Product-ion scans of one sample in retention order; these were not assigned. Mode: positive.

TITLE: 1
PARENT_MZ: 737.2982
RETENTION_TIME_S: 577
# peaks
(132.9822, 5) (173.0741, 7) (217.1025, 11)
(265.0226, 6) (305.2159, 5) (569.3852, 100)
(570.3856, 45) (571.3788, 6) (571.4086, 9)
(610.4065, 5)
//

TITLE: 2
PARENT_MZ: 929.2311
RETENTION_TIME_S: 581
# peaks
(250.8644, 11) (348.7960, 10) (355.0573, 10)
(357.0696, 13) (371.0971, 20) (372.1004, 11)
(373.1083, 12) (446.1174, 13) (593.0334, 15)
(929.2277, 100)
//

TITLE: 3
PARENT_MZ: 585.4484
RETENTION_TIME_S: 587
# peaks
(132.9858, 3) (190.9064, 5) (208.9106, 4)
(241.1454, 3) (248.8641, 5) (251.0149, 4)
(269.0014, 3) (374.9680, 3) (529.0382, 3)
(585.4506, 100)
//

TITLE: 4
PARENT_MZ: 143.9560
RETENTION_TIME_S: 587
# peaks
(88.0736, 8) (102.9412, 6) (103.9574, 9)
(121.9437, 10) (121.9652, 100) (123.9651, 6)
(126.9674, 5) (131.9632, 13) (134.9421, 8)
//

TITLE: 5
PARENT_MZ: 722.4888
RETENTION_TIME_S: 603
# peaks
(327.0740, 4) (439.2021, 6) (495.2622, 8)
(496.2715, 4) (551.3284, 8) (607.3915, 8)
(663.4529, 25) (664.4547, 7) (685.4369, 100)
(686.4322, 27)
//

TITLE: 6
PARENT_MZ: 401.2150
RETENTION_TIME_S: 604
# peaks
(115.9627, 20) (352.6768, 60) (353.1793, 56)
(353.6741, 21) (368.0020, 36) (378.0003, 82)
(378.9947, 29) (387.0050, 32) (390.7039, 26)
(399.3102, 100)
//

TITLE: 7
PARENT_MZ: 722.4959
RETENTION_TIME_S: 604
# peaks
(439.2006, 5) (440.2067, 3) (495.2717, 8)
(551.3309, 9) (607.3854, 4) (608.4037, 3)
(663.4547, 19) (664.4594, 6) (685.4370, 100)
(686.4465, 26)
//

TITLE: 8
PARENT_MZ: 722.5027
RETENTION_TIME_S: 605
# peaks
(383.1351, 4) (439.2047, 5) (495.2629, 9)
(496.2776, 4) (552.3196, 4) (607.3961, 3)
(663.4548, 23) (664.4619, 11) (685.4340, 100)
(686.4401, 28)
//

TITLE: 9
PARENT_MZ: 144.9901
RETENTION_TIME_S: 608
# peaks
(121.9650, 100) (123.9627, 6) (126.0542, 2)
(131.9594, 12)
//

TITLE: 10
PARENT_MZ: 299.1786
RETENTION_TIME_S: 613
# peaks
(80.9470, 31) (90.9746, 100) (135.9637, 34)
(158.9452, 37) (179.0898, 34) (215.0343, 53)
(231.0146, 33) (253.1763, 27) (254.1783, 28)
(282.9770, 52)
//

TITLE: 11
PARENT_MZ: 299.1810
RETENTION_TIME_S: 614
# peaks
(129.9987, 7) (197.0787, 5) (201.0145, 6)
(220.9627, 5) (238.9136, 5) (239.1149, 5)
(240.0766, 5) (253.1767, 5) (254.1798, 11)
(299.1812, 100)
//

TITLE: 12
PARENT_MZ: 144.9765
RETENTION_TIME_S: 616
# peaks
(84.9432, 2) (103.9620, 3) (121.9652, 100)
(122.9693, 3) (131.9588, 10) (133.9737, 4)
(144.9784, 28)
//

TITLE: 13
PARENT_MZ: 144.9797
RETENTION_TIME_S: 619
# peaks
(114.9575, 2) (115.9631, 3) (121.9290, 2)
(121.9647, 100) (123.9282, 2) (123.9660, 8)
(131.9614, 18) (144.9819, 28)
//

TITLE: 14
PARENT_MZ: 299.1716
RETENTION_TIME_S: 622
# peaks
(80.9418, 100) (92.9469, 63) (158.9628, 59)
(171.1008, 59) (172.9693, 69) (195.1234, 63)
(239.0444, 91) (293.9956, 63) (297.1885, 59)
(297.3076, 72)
//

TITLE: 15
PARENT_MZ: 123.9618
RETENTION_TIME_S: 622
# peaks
(123.0905, 18) (123.9646, 2) (124.0856, 100)
//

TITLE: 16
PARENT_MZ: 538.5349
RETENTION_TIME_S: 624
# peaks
(115.9683, 9) (216.9247, 6) (281.2967, 21)
(282.2769, 100) (283.2965, 8) (299.3058, 10)
(300.3124, 13) (307.7982, 5) (359.8220, 6)
(482.3456, 6)
//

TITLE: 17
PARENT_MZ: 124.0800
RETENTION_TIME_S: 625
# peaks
(83.0589, 100) (84.0625, 33) (107.0605, 20)
(116.9660, 28)
//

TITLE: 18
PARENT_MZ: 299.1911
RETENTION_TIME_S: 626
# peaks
(85.9972, 68) (90.9784, 81) (133.0833, 68)
(158.9576, 65) (175.0240, 84) (231.0616, 94)
(253.1668, 81) (266.0932, 68) (281.0872, 71)
(283.1657, 100)
//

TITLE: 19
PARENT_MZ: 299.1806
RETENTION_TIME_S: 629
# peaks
(133.0459, 6) (135.0785, 5) (234.0267, 5)
(253.1837, 10) (255.1402, 4) (255.2854, 6)
(256.2626, 4) (271.0496, 4) (297.2402, 7)
(299.1827, 100)
//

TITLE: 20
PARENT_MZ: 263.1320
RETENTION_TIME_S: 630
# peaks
(115.9629, 5) (161.1069, 5) (164.1169, 6)
(179.0007, 5) (187.1211, 6) (195.0041, 4)
(236.9616, 7) (251.9174, 5) (261.1288, 100)
(263.1336, 33)
//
